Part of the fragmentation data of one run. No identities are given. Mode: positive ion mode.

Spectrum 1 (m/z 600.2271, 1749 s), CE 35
vs, 60-100%: 582.3928
s, 25-60%: 275.0946 297.8737 332.3615 382.8219 430.4473 468.2249 484.9941 510.1340 555.5280 581.4263
m, 5-25%: 346.2064 381.2968 405.2827 415.9583 436.1243 451.2089 466.4557 489.3938 493.1564 525.5620 565.4418

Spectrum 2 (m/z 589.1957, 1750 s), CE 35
vs, 60-100%: 413.2847 570.3967
s, 25-60%: 272.9626 292.9751 297.3153 324.3022 344.6852 456.3146 459.5591 465.5501 473.5027 486.1584 501.4441 545.4034 571.3829 572.2860
m, 5-25%: 245.1989 373.0863 381.9958 424.4891 468.9438 544.0267

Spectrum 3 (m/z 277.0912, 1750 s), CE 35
vs, 60-100%: 231.1458 235.1657
s, 25-60%: 127.0534 177.0239 259.1555
m, 5-25%: 84.0262 99.0486 154.9650 165.1081 196.0400 205.0464 232.9779 246.2129 268.1297
w, 0-5%: 147.0471

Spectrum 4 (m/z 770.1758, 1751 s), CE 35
vs, 60-100%: 641.2039
s, 25-60%: 566.2067
m, 5-25%: 695.2220 752.2712
w, 0-5%: 554.2925

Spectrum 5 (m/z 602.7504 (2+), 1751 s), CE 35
vs, 60-100%: 584.3149 585.3135 678.3570
s, 25-60%: 258.1706 456.2122 471.2091 542.0305
m, 5-25%: 244.1750 252.1493 310.2416 319.0974 327.2460 358.4999 359.2510 395.0526 427.2939 457.2548 503.1739 566.2008 567.5422 570.1209 840.1137

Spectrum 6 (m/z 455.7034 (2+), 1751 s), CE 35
vs, 60-100%: 438.2348
m, 5-25%: 335.1311 411.1690 412.3682 420.2597 421.2962 437.6165 446.1779 542.6674
w, 0-5%: 524.8796

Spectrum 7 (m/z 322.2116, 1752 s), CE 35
vs, 60-100%: 305.2320
s, 25-60%: 234.1281 248.1935
m, 5-25%: 146.0942 155.0301 177.0148 265.1436 304.3799

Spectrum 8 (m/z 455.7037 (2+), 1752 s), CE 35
vs, 60-100%: 438.1866
m, 5-25%: 322.1587 335.2027 411.1939 420.0884 421.2080 437.5068 439.3775
w, 0-5%: 207.1892 317.0498 326.2200 412.4652

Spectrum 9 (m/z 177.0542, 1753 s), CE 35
vs, 60-100%: 144.9335

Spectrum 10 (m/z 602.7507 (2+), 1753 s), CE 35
vs, 60-100%: 584.1545 585.4370
s, 25-60%: 310.2462 440.2288 455.6882 513.9699
m, 5-25%: 258.2209 263.3125 327.1538 328.2651 331.2084 345.2187 395.3162 456.3775 470.2926 472.1171 480.1305 520.0618 521.3098 540.1033 558.0521 567.4401

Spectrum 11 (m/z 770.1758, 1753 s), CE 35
vs, 60-100%: 641.2032
s, 25-60%: 566.1752
m, 5-25%: 695.2991 752.4057
w, 0-5%: 554.2567

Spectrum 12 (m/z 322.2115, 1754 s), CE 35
vs, 60-100%: 305.2288
s, 25-60%: 234.0933 248.1285
m, 5-25%: 155.0424 177.0654 265.1971 304.2599

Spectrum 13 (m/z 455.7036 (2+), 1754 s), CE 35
vs, 60-100%: 438.0285
m, 5-25%: 335.2531 411.2328 412.2520 420.2933 421.2009 439.0034
w, 0-5%: 136.1260 322.4533

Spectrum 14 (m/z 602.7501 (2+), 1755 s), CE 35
vs, 60-100%: 440.2537 580.1136 584.3409 585.3973
s, 25-60%: 319.3112 327.1594 455.5978 471.3684 560.3062 594.0139
m, 5-25%: 310.1476 313.2656 330.0279 360.6207 384.9941 438.4929 456.3923 470.2416 499.2243 520.7174 528.6412 813.4110

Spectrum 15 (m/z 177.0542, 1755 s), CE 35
vs, 60-100%: 144.9557

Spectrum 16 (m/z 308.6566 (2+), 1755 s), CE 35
vs, 60-100%: 146.0236
m, 5-25%: 100.0793 128.0620 179.0557 290.2101

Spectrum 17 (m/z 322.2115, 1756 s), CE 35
vs, 60-100%: 305.2379
s, 25-60%: 234.1290 248.1414
m, 5-25%: 146.1610 155.0394 176.9804 265.1682
w, 0-5%: 251.1743

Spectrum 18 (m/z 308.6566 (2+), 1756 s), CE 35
vs, 60-100%: 145.9700
m, 5-25%: 100.0816 127.9936 179.0189 289.9946
w, 0-5%: 291.0689

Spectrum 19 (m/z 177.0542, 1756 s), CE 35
vs, 60-100%: 144.9516

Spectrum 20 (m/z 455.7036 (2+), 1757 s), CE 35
vs, 60-100%: 438.2717
s, 25-60%: 421.3150
m, 5-25%: 335.1540 420.3970 437.6679 439.1916
w, 0-5%: 317.2144

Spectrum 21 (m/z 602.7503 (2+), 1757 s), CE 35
vs, 60-100%: 585.3466
s, 25-60%: 327.4045 360.0791 387.1935 456.8655 470.2722 471.1744 473.1963 540.5468 584.2688 714.5148
m, 5-25%: 187.1040 217.1000 245.2577 310.3591 354.4251 428.5499 455.7226 513.1671 537.4337 810.2015 903.2646

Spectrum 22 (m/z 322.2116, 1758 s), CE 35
vs, 60-100%: 305.2421
s, 25-60%: 234.1256 248.1703 306.2456
m, 5-25%: 146.1349 155.0827 177.0513 235.2199 249.1598 265.1805
w, 0-5%: 251.1386

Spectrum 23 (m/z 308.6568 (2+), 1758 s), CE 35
vs, 60-100%: 145.9833
m, 5-25%: 100.0387 128.0263 179.0654 290.0677
w, 0-5%: 110.0408

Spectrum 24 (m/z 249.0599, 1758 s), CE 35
vs, 60-100%: 176.9803 178.0120
m, 5-25%: 231.1359

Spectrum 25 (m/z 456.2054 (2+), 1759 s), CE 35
vs, 60-100%: 438.1719
s, 25-60%: 421.1998
m, 5-25%: 420.3414

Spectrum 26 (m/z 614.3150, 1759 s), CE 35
vs, 60-100%: 482.1324 516.2629 595.9518
s, 25-60%: 480.4252 506.8110 526.9719 568.1403 604.4651
m, 5-25%: 213.0834 302.3241 339.1177 357.3077 366.1021 417.4924 420.9731 498.7216 528.6653 532.0681 550.0330 566.1994 575.9385 597.5851

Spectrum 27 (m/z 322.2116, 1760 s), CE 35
vs, 60-100%: 305.2591
s, 25-60%: 234.1298 248.1812 306.2536
m, 5-25%: 155.0977 177.0278 178.1699 235.1454 249.2050 265.1718

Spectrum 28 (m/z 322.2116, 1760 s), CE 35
vs, 60-100%: 268.1720 306.2509
s, 25-60%: 235.1467 249.1993
m, 5-25%: 155.0654 156.1200 177.0854 178.0610 234.1657 248.1658 250.1959 266.2036 307.2216
w, 0-5%: 146.1311 236.2334

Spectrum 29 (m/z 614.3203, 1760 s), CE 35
vs, 60-100%: 499.4022 528.0287 596.1495
s, 25-60%: 498.3545 540.4387
m, 5-25%: 305.1467 346.1747 364.3417 370.8802 387.4512 413.0666 434.2104 441.4865 460.5091 463.1624 467.1746 472.3329 480.1873 482.1780 525.6924 548.2499 569.4238

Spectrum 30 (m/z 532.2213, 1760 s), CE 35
vs, 60-100%: 299.0656 334.8433 352.3637 353.0363
s, 25-60%: 459.2650 488.3503 514.3167
m, 5-25%: 281.0990 291.2542 317.2016 326.1570 370.3895 384.6982 399.3672 450.8631 473.0106 486.1658 496.3588 515.0888 520.2066
w, 0-5%: 495.1058 522.1655

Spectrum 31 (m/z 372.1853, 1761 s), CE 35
vs, 60-100%: 295.1034
s, 25-60%: 258.8036
m, 5-25%: 115.0064 129.1405 132.8883 150.0699 192.7913 223.1333 240.8897 257.8344 355.8726
w, 0-5%: 240.1604 276.9445 309.1394 336.3859 350.2657

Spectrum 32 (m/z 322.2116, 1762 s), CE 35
vs, 60-100%: 305.2476
s, 25-60%: 234.1237 248.1499 306.2253
m, 5-25%: 146.1053 155.0903 177.0094 178.0210 235.1924 249.1060 265.1891
w, 0-5%: 251.1307

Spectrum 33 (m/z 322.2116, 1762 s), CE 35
vs, 60-100%: 268.1797 306.2733
s, 25-60%: 235.2020 249.1920
m, 5-25%: 155.1200 156.1409 177.0703 178.0687 234.1594 248.2214 250.2778 266.2779 307.2691
w, 0-5%: 146.1082 236.1772

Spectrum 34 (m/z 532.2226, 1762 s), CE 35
vs, 60-100%: 335.0094 352.9889
s, 25-60%: 317.0240 459.2389 488.4328 514.2574
m, 5-25%: 281.3149 291.2930 299.1992 326.3077 334.0966 351.7212 352.3888 370.1376 378.6577 385.1468 403.1994 442.9257 458.2478 507.9225 511.5805 515.6862

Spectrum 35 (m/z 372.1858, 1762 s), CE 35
vs, 60-100%: 295.0814 354.1432 354.9201
s, 25-60%: 258.7757
m, 5-25%: 114.9314 162.2103 163.0656 192.9945 251.2892 257.9383 309.0056 314.0301 326.2618 327.2994 337.3525 362.9713
w, 0-5%: 191.1707 210.0320

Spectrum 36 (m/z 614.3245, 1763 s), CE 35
vs, 60-100%: 498.3564
s, 25-60%: 596.3016
m, 5-25%: 215.1890 262.1792 320.2487 405.3088 437.4836 457.3932 467.3539 480.2847 481.3887 484.1650 507.4475 515.4495 516.4184 538.3257 548.2912 577.3175 595.1974 598.9421 599.6602
w, 0-5%: 445.3235

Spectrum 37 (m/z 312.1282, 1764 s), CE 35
vs, 60-100%: 276.9215
s, 25-60%: 230.9781
m, 5-25%: 248.9118 259.0974 276.2794

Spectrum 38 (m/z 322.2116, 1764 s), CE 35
vs, 60-100%: 268.1579 306.2291
m, 5-25%: 155.0697 177.0912 178.1268 234.1406 235.1781 248.2133 249.1614 266.1756 305.2359 307.2452
w, 0-5%: 156.1261

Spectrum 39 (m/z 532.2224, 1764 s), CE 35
vs, 60-100%: 352.7687
s, 25-60%: 299.1121 459.2708 488.2894 496.5349
m, 5-25%: 280.9422 300.0607 317.0228 326.1360 335.2831 377.1660 402.7844 414.0126 422.8684 465.7158 486.1843 513.5549 514.3858 520.4844
w, 0-5%: 279.0207 407.0757 443.4646

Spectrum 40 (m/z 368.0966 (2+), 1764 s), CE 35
vs, 60-100%: 206.0258

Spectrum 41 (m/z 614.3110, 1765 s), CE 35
vs, 60-100%: 480.4096 596.2177
s, 25-60%: 498.3578 548.4089 569.4361 584.1280 595.4892
m, 5-25%: 307.6765 320.1212 323.1826 401.3832 402.4391 406.3243 451.0224 452.1832 467.3911 481.4378 485.2177 522.3665 528.0707 530.3959 539.3281

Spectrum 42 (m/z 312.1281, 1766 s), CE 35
vs, 60-100%: 276.9572
m, 5-25%: 231.1235 249.0492 259.1340

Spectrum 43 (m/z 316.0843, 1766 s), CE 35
vs, 60-100%: 121.9281
s, 25-60%: 195.0579
m, 5-25%: 209.0233 227.0279 280.9139 286.2297 287.8619 298.2773 307.1432
w, 0-5%: 270.1205 273.1761 274.9031

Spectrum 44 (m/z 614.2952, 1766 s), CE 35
vs, 60-100%: 596.1777
s, 25-60%: 434.3237 467.1315 570.2546
m, 5-25%: 228.8361 291.9903 308.3721 365.4225 370.2926 387.3482 447.1199 464.2982 490.5266 499.4958 516.3569 526.2023 527.1456 533.1464 538.0710 583.9223 595.3742 596.8226

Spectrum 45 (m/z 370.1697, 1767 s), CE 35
vs, 60-100%: 335.1190 352.8880
s, 25-60%: 191.0522 299.1786
m, 5-25%: 155.0021 173.0201 206.0881 207.2448 208.1222 317.0881 327.3181 334.3801 351.8473

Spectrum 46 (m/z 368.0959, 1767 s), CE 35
vs, 60-100%: 206.1207

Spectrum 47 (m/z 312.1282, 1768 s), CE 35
vs, 60-100%: 277.0418
m, 5-25%: 231.1008 249.0661 259.1008
w, 0-5%: 180.1594

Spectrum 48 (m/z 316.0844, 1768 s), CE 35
vs, 60-100%: 121.9871
s, 25-60%: 195.1253
m, 5-25%: 116.0817 201.1136 270.0519 273.0217 286.2190 298.1091 299.2641
w, 0-5%: 192.9220 226.9547 274.9139

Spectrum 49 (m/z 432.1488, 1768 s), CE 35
vs, 60-100%: 300.2112
s, 25-60%: 137.9942 284.1744 413.3022 414.1489
m, 5-25%: 180.0204 246.1931 258.8718 264.1041 266.1101 270.0576 277.0480 282.2722 285.2444 295.1274 323.2608 395.8581
w, 0-5%: 162.0419

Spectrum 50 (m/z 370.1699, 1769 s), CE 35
vs, 60-100%: 335.0299 352.9383
s, 25-60%: 191.0742 317.0837 334.3781
m, 5-25%: 172.9634 206.0864 208.0834 280.9876 299.2151 328.0107 352.1988 361.1377
w, 0-5%: 207.1943

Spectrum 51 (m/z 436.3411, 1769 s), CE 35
vs, 60-100%: 391.1227
m, 5-25%: 390.3675 418.2025 419.3317
w, 0-5%: 149.0075 307.2236

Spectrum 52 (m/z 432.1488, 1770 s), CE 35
vs, 60-100%: 300.0518
s, 25-60%: 138.0697 413.2459 414.2262
m, 5-25%: 162.0860 180.0897 233.9955 246.1237 258.9521 264.1608 270.0795 277.0856 282.1370 284.2489 295.1223 323.2014
w, 0-5%: 252.1279 285.0340 395.7981

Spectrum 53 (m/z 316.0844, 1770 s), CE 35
vs, 60-100%: 121.9261
s, 25-60%: 195.1185
m, 5-25%: 298.1508
w, 0-5%: 307.0659

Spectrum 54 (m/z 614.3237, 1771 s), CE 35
vs, 60-100%: 596.0830
s, 25-60%: 340.3363 380.6880 445.2332 447.1984 452.3515 467.4775 472.4307 480.4388 499.7389 507.1865 524.4427 573.1606 596.9673
m, 5-25%: 352.6713 485.0350 516.4132 550.9484 569.6936 577.3564 583.8793 586.8647

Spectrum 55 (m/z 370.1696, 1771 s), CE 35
vs, 60-100%: 335.0546
s, 25-60%: 299.0096 316.9487 353.1806
m, 5-25%: 172.9365 191.1479 207.0136 208.1326 280.8652 324.1334 327.1896 334.2396
w, 0-5%: 206.0051 233.1235 351.0417

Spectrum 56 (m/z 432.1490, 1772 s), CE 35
vs, 60-100%: 300.2000
s, 25-60%: 138.0746 270.1953 413.3359 414.3167
m, 5-25%: 180.1383 246.2059 252.0709 264.0765 277.1093 282.1494 284.1785 295.1150 323.1848
w, 0-5%: 144.9701 259.0930 324.3161

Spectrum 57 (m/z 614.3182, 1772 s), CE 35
vs, 60-100%: 596.2245
s, 25-60%: 498.5750 548.2065
m, 5-25%: 258.2312 319.9964 397.8699 401.1666 424.9338 439.1990 452.2151 452.9661 467.1353 486.5191 499.5395 504.2435 532.8082 568.1232 569.5049 581.2676 595.3033 597.3121 604.4246

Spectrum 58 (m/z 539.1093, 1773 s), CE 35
vs, 60-100%: 409.1523 521.2632
m, 5-25%: 291.2275 333.8159 376.3285 377.1223 391.9586 392.6566 410.2502 420.2698 458.7355 473.8565 475.0630 494.6763 520.1816
w, 0-5%: 188.0642 359.2037 501.7587

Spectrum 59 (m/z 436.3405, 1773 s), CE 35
vs, 60-100%: 390.9531
m, 5-25%: 418.2154 419.3055

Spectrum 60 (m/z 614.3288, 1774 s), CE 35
vs, 60-100%: 596.2514
s, 25-60%: 482.1543
m, 5-25%: 221.0547 258.0087 264.2987 387.2510 484.2119 498.5427 499.4417 526.4255 528.3658 539.3383 569.6047 570.5897 578.9987 592.7102
w, 0-5%: 274.1819 355.2859 425.3560 491.8673 505.8782 597.5017

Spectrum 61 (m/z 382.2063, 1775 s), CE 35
vs, 60-100%: 167.1036
s, 25-60%: 220.0617 329.0315 363.9862
m, 5-25%: 121.0943 191.1270 215.2335 219.2767 292.9366 311.1526 336.2869 337.2549 338.3051 352.8488 364.6572 372.3943
w, 0-5%: 264.1408 327.9217 338.9453

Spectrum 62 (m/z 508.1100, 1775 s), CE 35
vs, 60-100%: 171.0362 260.1147
s, 25-60%: 490.2895
m, 5-25%: 301.9276 454.3380 472.0821 489.5265
w, 0-5%: 350.2572 407.2451

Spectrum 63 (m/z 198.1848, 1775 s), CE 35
vs, 60-100%: 80.9939 83.0567 94.9594 97.0384 121.0942
s, 25-60%: 68.9377 72.0019 79.0123 85.9537 92.9631 107.0531 110.8714 114.1009 128.1253 156.9855 180.1581
m, 5-25%: 67.0316 70.9015 99.9995 109.0041 125.0756 135.0771

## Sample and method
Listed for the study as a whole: Petroselinum crispum, blank sample
Acquired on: LTQ-FT (Thermo Fisher Scientific)
Run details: organism: Petroselinum crispum; tissue: root; treatment: cultivation shelf grown
Project: LC-MS analysis of parsley
Accession: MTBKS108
